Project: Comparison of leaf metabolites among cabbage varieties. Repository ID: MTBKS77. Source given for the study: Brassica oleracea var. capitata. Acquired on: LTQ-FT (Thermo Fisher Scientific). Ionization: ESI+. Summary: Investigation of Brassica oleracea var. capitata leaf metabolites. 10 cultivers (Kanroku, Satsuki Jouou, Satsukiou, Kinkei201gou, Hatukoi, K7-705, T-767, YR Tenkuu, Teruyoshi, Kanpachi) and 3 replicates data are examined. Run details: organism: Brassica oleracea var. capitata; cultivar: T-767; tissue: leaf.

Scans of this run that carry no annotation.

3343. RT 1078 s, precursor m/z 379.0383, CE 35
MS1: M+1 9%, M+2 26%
main peaks (10-100%): 309.9742	310.9742

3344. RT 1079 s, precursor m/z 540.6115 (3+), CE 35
other peaks (0-10%): 312.4662	336.3268	509.7071 | main peaks (10-100%): 227.6275	245.1479	290.0751	305.0308	321.4876	333.4084	334.8093	347.1561	367.8813	370.1628	378.3165	397.3224	438.0159	438.7752	439.5437	475.0392	483.1785	522.5721	523.4296	525.7906	556.4289	679.9155	736.4176	868.1273

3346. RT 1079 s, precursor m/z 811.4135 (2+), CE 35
other peaks (0-10%): 308.1610	666.8232	681.4919	723.5525	727.7704	788.9732	793.6312	801.9568	994.4321	995.4748	1065.5651	1066.4650	1166.5535	1221.6553	1222.5609	1223.4938 | main peaks (10-100%): 666.1053	679.8085	680.4340	722.7133	736.3420	737.0552	788.2570	1164.5045	1165.5421

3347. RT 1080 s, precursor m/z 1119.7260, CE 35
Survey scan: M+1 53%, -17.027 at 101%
other peaks (0-10%): 928.5439 | main peaks (10-100%): 633.0819	671.3906	957.3452

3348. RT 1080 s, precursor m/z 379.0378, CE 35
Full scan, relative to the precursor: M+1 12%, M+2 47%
main peaks (10-100%): 310.0058	310.9768

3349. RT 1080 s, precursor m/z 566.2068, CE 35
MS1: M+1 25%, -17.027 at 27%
other peaks (0-10%): 372.0420	426.2100	432.8949	447.6882	467.3834	518.0723	554.9296 | main peaks (10-100%): 169.1941	198.8589	207.0551	221.1088	222.2130	225.0485	237.1834	385.8989	460.0243	500.6992	506.2839	507.2396	522.0384	530.9609	536.7696	538.4313	548.4612	549.4110

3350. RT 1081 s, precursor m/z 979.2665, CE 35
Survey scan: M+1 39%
main peaks (10-100%): 286.9589	368.7523	720.6902	764.2235	768.4650	900.6810	902.5761	907.3863	920.2700	930.4608	950.3840	961.3148

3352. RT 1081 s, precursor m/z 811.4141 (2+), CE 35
other peaks (0-10%): 308.2993	666.9312	671.4778	714.8199	723.4442	728.0681	793.6063	802.1906	994.5934	1065.4614	1066.4456	1164.4529	1166.5647	1221.5599	1222.6350 | main peaks (10-100%): 666.2443	680.1505	680.9793	722.7706	736.8084	737.6358	788.4764	1165.5427

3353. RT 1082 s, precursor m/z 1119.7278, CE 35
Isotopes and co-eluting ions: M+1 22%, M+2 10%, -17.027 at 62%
other peaks (0-10%): 920.2329 | main peaks (10-100%): 669.6493	1029.0399	1057.7574	1070.8730

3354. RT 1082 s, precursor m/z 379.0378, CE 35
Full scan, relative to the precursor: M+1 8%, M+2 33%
main peaks (10-100%): 310.0099	310.9921

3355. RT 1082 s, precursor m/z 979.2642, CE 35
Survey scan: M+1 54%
main peaks (10-100%): 501.4788	503.1442	587.9678	604.0593	730.5162	829.8059	846.3302	858.6152	882.0621	919.5455	938.3974	943.6971	951.4876	960.7188

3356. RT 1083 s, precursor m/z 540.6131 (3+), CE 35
other peaks (0-10%): 268.1652	295.1871	315.0406	543.7283	717.6868	737.2281	939.5960 | main peaks (10-100%): 158.0915	188.1199	231.3401	232.3097	314.1232	324.9956	347.5151	352.1819	358.3557	359.1357	378.0905	381.1203	401.0899	409.1430	421.2090	424.0794	434.3091	443.1743	456.3093	472.0391	509.9838	521.8102	523.1106	532.5519	582.6234	670.0075	718.3448	735.1087

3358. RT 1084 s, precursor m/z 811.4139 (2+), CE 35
other peaks (0-10%): 308.1887	421.2968	439.3229	456.2703	538.3101	666.8393	714.5296	723.5422	727.8994	737.9922	793.1957	794.0589	801.6868	995.4900	1065.5234	1066.5139	1166.5214	1221.5383	1222.5884	1223.6254 | main peaks (10-100%): 666.0551	680.1267	681.1042	722.7264	736.3428	737.0318	787.8392	788.6339	1164.5775	1165.5919

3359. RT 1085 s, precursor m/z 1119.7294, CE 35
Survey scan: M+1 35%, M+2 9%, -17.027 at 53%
main peaks (10-100%): 795.0963	863.2051	887.7817	1071.0754	1100.9709

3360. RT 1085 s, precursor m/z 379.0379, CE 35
main peaks (10-100%): 309.9658	310.9707

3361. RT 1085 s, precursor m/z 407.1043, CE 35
other peaks (0-10%): 145.1745	162.0053	175.0924	179.1493	203.0187	244.0511	256.0775	259.1869	308.2418	389.0424 | main peaks (10-100%): 221.0212	261.0624	278.0201	332.1295

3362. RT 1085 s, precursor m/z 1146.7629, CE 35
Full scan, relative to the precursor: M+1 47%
main peaks (10-100%): 811.0983	922.0980	1013.3832	1068.3933	1087.3687	1088.8094

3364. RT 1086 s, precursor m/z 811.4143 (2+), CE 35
other peaks (0-10%): 308.3075	456.2017	666.1927	666.9317	723.5629	727.6846	728.5792	789.0142	794.5919	801.7515	802.4117	994.6110	995.5264	1065.5000	1066.5061	1164.5500	1166.6082	1221.5768	1222.6074	1223.5426 | main peaks (10-100%): 680.2066	680.9852	722.8195	736.8008	737.5276	788.3248	793.7327	1165.5283

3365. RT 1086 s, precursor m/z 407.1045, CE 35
other peaks (0-10%): 145.1673	162.1483	175.0168	179.1557	202.9553	244.0528	259.2092	308.0890	389.2351 | main peaks (10-100%): 221.0522	261.1927	278.0925	332.1193

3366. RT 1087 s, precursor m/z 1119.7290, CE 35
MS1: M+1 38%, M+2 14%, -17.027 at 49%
other peaks (0-10%): 472.2416	499.5312	509.4575	1019.7993 | main peaks (10-100%): 386.2352	654.3552	855.3337	1022.2406	1075.3157	1091.7188

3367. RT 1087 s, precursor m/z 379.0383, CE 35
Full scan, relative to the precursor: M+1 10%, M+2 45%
main peaks (10-100%): 309.9749	310.9536

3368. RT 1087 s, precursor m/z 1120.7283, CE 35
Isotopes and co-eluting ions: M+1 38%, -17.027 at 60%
other peaks (0-10%): 561.6033	571.0540	646.5601	737.8475	757.9380	801.3715	858.2559	1006.3427	1058.0599	1063.5840	1077.8964 | main peaks (10-100%): 443.2010	778.2038	856.2911	878.1561	879.3817	890.0708	990.1272	994.8647	1007.8596	1093.6067	1103.2448

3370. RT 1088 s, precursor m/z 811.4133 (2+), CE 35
other peaks (0-10%): 308.2394	667.0176	722.4074	723.0514	728.0750	788.9282	793.3975	794.1885	994.4835	995.4516	1065.5140	1066.4846	1067.5759	1166.5522	1221.6121	1222.5387 | main peaks (10-100%): 666.2292	680.2081	681.0114	736.6981	737.5214	788.2772	1164.5247	1165.5574

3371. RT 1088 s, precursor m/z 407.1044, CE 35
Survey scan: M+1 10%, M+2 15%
other peaks (0-10%): 175.1617	179.1288	203.0038	244.0577	259.1893	308.0958 | main peaks (10-100%): 221.0020	260.9974	277.9999	332.1779

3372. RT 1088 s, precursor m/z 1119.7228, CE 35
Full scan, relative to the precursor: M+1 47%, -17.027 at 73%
main peaks (10-100%): 791.8201	857.7053	895.0662	910.4352	916.3287	1087.8789

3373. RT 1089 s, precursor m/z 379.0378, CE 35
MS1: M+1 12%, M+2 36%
main peaks (10-100%): 310.0031	310.9332

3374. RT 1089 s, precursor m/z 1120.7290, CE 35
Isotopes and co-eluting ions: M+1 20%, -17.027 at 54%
other peaks (0-10%): 784.4873	1010.5122 | main peaks (10-100%): 643.9355	666.9847	672.5317	746.0778	777.9813	781.0740	789.9109	877.9961	889.8384	990.0000	1007.3306	1008.6431	1025.5872	1063.1011	1078.1025	1093.8447

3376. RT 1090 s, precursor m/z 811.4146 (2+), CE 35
other peaks (0-10%): 308.2827	456.2414	538.3907	666.5614	723.6198	727.6221	728.3260	738.0350	780.3165	788.9471	794.1152	801.8094	802.4352	994.5183	995.5230	1065.4440	1066.4163	1166.5374	1221.6102	1222.5591	1223.5267 | main peaks (10-100%): 665.7968	680.0989	680.9647	722.6891	736.3115	736.9996	788.1420	793.2106	1164.5452	1165.5920

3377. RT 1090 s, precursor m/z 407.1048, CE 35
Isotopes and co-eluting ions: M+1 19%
other peaks (0-10%): 175.1163	179.1276	202.9418	244.1015	259.0937	260.1622	308.1009	389.1265 | main peaks (10-100%): 221.0015	261.1232	278.0917	332.1583

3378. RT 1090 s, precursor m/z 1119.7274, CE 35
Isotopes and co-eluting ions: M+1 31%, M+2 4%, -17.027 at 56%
main peaks (10-100%): 671.4468	895.2072	1091.2776

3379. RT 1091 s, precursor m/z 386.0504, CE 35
other peaks (0-10%): 209.0292	239.9912 | main peaks (10-100%): 256.9122	311.0884

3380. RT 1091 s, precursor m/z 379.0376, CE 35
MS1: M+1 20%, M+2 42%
main peaks (10-100%): 309.9759	310.9370

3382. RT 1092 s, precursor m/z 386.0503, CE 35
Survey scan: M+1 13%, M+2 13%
other peaks (0-10%): 209.0416 | main peaks (10-100%): 240.0455	256.9581	311.0833

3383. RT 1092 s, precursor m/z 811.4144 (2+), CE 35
other peaks (0-10%): 308.2645	456.2035	665.9493	666.6045	723.5632	728.1624	789.0566	794.5101	801.7086	802.4037	994.4451	995.5007	1065.4073	1066.5164	1166.5171	1221.5498	1222.5648	1223.5613 | main peaks (10-100%): 680.2120	681.0201	722.8416	736.7352	737.4627	788.2676	793.5712	1164.6801	1165.6416

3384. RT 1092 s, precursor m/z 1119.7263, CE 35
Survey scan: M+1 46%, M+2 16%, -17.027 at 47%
main peaks (10-100%): 767.9345	1020.7136

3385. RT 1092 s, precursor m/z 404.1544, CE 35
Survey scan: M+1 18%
main peaks (10-100%): 129.9851	136.1123	195.0160	204.2210	207.0004	225.0028	235.9838	260.1639	298.9838	329.0341	340.2574	345.7803	370.4138	383.9919	385.0924	386.2954

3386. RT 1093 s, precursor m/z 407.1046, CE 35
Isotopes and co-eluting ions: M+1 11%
other peaks (0-10%): 145.1555	179.0919	202.9453	244.1082	260.1105	308.0807	389.2607 | main peaks (10-100%): 221.0678	259.1474	261.1158	278.0394	332.1358

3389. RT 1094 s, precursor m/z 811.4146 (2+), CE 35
other peaks (0-10%): 308.2025	666.9700	723.5378	727.7342	728.4741	789.0417	793.1240	793.7816	794.4909	801.9626	994.5372	995.4614	1065.6256	1066.6287	1067.5393	1164.4875	1166.5806	1221.6188	1222.5601	1223.6110 | main peaks (10-100%): 666.1682	680.1777	680.9997	722.7810	736.6765	737.4610	788.2689	1165.5181

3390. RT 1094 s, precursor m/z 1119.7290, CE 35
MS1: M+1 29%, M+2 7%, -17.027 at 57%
main peaks (10-100%): 1079.4121

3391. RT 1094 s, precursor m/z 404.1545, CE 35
other peaks (0-10%): 251.0903	285.3282	360.2529 | main peaks (10-100%): 194.7753	225.2839	265.1075	272.1415	284.1802	301.2249	319.8845	328.3514	331.3022	333.3697	341.8663	344.6696	356.3623	362.2206	363.0157	376.1918	385.8296
